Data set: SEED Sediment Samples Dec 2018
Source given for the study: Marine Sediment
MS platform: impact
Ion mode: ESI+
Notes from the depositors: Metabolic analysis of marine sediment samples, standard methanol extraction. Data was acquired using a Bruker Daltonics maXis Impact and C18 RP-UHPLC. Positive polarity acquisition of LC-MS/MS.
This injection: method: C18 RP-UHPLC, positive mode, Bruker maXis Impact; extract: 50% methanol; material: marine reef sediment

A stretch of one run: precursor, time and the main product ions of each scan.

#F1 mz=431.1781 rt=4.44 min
m/z 124.9374 142; 142.9481 6; 185.1143 45; 287.0626 129; 288.0653 11; 425.1579 6; 431.1778 1000.

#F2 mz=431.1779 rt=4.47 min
m/z 124.9375 165; 142.9476 5; 185.1145 52; 287.0627 140; 288.0674 12; 375.1172 6; 431.1776 1000.

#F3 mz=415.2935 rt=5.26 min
m/z 140.0681 170; 415.2945 1000.

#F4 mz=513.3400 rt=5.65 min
m/z 287.0626 60; 511.3258 37; 513.3394 1000.

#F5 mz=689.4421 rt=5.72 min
m/z 687.4185 28; 689.4465 1000.

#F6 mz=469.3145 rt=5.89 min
m/z 127.0358 14; 129.0569 7; 171.0625 72; 172.0726 8; 173.0790 20; 194.9336 9; 259.1151 578; 260.1184 80; 261.1316 83; 321.2394 23; 363.2485 9; 365.2669 7; 467.3099 9; 469.3130 1000.

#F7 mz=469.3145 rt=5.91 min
m/z 171.0629 71; 173.0780 53; 215.0870 58; 217.1024 13; 259.1150 358; 260.1180 52; 261.1293 35; 321.2393 16; 363.2478 12; 365.2711 13; 366.2771 8; 409.2940 7; 467.2990 13; 469.3136 1000.

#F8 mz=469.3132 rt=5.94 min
m/z 171.0627 53; 173.0763 30; 215.0881 193; 216.0945 11; 217.1039 39; 259.1162 645; 260.1200 97; 261.1310 93; 321.2415 9; 322.2421 7; 365.2682 7; 366.2691 7; 409.2874 10; 467.2954 27; 469.3132 1000.

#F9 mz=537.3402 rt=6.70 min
m/z 199.0945 35; 537.3399 1000.

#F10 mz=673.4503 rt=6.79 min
m/z 216.9230 15; 670.4184 28; 671.4174 19; 673.4497 1000.

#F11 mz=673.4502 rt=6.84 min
m/z 200.9522 53; 216.9243 43; 673.4507 1000.

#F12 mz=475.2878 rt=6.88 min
m/z 133.0844 22; 200.9508 27; 227.2013 227; 228.2008 29; 472.2731 14; 473.3416 20; 475.2863 1000.

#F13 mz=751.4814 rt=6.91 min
m/z 751.4810 1000.

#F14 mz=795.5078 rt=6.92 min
m/z 663.4232 8; 795.5081 1000.

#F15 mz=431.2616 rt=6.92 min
m/z 158.9639 295; 226.9550 184; 227.1995 894; 309.2777 428; 429.3161 727; 431.2620 1000.

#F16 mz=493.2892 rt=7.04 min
m/z 120.9662 134; 153.0867 34; 160.9985 54; 164.9253 40; 171.0995 210; 172.1019 33; 193.0279 35; 251.0653 1000; 252.0692 74; 363.1927 310; 381.1618 170; 382.1579 33; 493.2886 268.

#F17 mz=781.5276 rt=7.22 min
m/z 158.9653 24; 200.9500 34; 781.5283 1000.

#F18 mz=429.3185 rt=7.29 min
m/z 83.0855 5; 90.9764 8; 158.9634 9; 311.2939 138; 312.2986 35; 429.3184 1000.

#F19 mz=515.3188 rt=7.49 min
m/z 512.5076 64; 515.3197 1000.

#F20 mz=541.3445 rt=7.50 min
m/z 200.9522 105; 226.9531 37; 541.3439 1000.

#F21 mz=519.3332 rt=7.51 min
m/z 128.9528 26; 516.3260 30; 517.3765 32; 519.3325 1000.

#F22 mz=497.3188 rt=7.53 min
m/z 128.9533 20; 158.9631 38; 226.9491 28; 497.3196 1000.

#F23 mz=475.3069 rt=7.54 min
m/z 200.9504 88; 473.3336 38; 475.3069 1000.

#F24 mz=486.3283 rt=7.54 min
m/z 90.9782 212; 105.0719 130; 107.0857 132; 111.0817 127; 127.0776 137; 128.9536 317; 133.1016 1000; 149.0949 711; 158.9621 227; 216.9241 157; 265.0782 182.

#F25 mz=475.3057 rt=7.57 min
m/z 128.9532 38; 200.9502 36; 475.3052 1000.

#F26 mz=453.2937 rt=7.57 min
m/z 103.0758 17; 450.2918 19; 451.2977 19; 453.2935 1000.

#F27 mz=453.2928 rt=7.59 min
m/z 451.3020 38; 453.2913 1000.

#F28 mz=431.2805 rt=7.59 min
m/z 90.9793 63; 158.9646 76; 311.3000 56; 431.2789 1000.

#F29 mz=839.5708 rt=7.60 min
m/z 158.9635 5; 226.9551 7; 362.9236 5; 839.5707 1000.

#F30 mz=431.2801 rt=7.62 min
m/z 90.9773 263; 121.1014 108; 158.9639 191; 226.9478 251; 311.2930 219; 431.2802 1000.

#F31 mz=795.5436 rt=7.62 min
m/z 795.5447 1000.

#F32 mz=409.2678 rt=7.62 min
m/z 409.2621 1000; 409.7675 534.

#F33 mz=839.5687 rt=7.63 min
m/z 158.9668 56; 200.9548 65; 226.9490 180; 362.9303 109; 839.5705 1000.

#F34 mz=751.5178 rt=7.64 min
m/z 751.5180 1000.

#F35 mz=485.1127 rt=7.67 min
m/z 80.9481 20; 128.9556 31; 485.1130 1000.

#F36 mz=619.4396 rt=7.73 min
m/z 269.9344 7; 289.9438 9; 311.9475 6; 331.9539 15; 349.9645 6; 351.9606 12; 352.9462 5; 393.9701 36; 395.9699 6; 413.9763 20; 415.9695 19; 416.9702 5; 455.9875 24; 457.9828 7; 475.9921 23; 477.9895 57; 478.9786 6; 540.0071 144; 541.0092 8; 558.0161 51; 619.4390 1000.

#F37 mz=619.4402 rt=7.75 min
m/z 267.9417 6; 269.9385 9; 287.9508 6; 289.9433 11; 290.0067 5; 290.9265 7; 291.9417 7; 309.9530 5; 311.9482 6; 329.9566 8; 331.9542 18; 332.9374 5; 351.9615 16; 352.9457 5; 353.9545 6; 373.9696 6; 391.9728 6; 393.9718 35; 413.9785 23; 415.9720 22; 455.9873 24; 457.9855 10; 475.9928 37; 477.9893 58; 540.0069 156; 541.0089 15; 558.0162 53; 619.4398 1000.

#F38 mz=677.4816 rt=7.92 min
m/z 158.9667 18; 200.9515 115; 216.9254 15; 226.9539 27; 307.2651 25; 336.9306 41; 393.2999 12; 677.4817 1000.

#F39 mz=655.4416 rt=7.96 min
m/z 140.0670 90; 174.9528 55; 200.9515 130; 226.9497 58; 589.4226 90; 653.4094 54; 655.4418 1000.

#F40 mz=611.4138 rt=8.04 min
m/z 64.9786 37; 158.9646 20; 200.9528 216; 216.9211 25; 226.9502 23; 336.9237 23; 611.4138 1000.

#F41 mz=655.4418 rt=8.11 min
m/z 128.9522 29; 190.9245 34; 200.9524 47; 226.9504 48; 655.4398 1000.

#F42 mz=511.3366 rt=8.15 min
m/z 511.3348 1000.

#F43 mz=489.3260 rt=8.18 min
m/z 158.9633 111; 216.9256 70; 226.9467 60; 487.3512 61; 489.3225 1000.

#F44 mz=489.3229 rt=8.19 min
m/z 80.9484 95; 90.9775 119; 158.9652 75; 216.9207 63; 487.3598 51; 489.3205 1000.

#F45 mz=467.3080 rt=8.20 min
m/z 465.2309 36; 467.3070 1000.

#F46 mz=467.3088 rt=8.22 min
m/z 467.3089 1000.

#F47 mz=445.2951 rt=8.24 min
m/z 443.3301 138; 445.2925 1000.

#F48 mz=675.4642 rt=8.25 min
m/z 90.9781 39; 140.0699 47; 158.9638 60; 200.9521 380; 216.9223 54; 226.9499 60; 336.9238 70; 675.4672 1000.

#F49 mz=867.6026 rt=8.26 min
m/z 90.9796 53; 158.9625 82; 190.9221 42; 200.9519 153; 216.9243 61; 226.9512 158; 309.2773 48; 326.8984 79; 336.9281 80; 394.8834 49; 867.5991 1000.

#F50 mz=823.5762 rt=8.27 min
m/z 128.9532 5; 158.9624 9; 200.9530 5; 216.9216 7; 218.9186 7; 226.9507 11; 352.9092 8; 823.5754 1000.

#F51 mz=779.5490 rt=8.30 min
m/z 779.5498 1000.
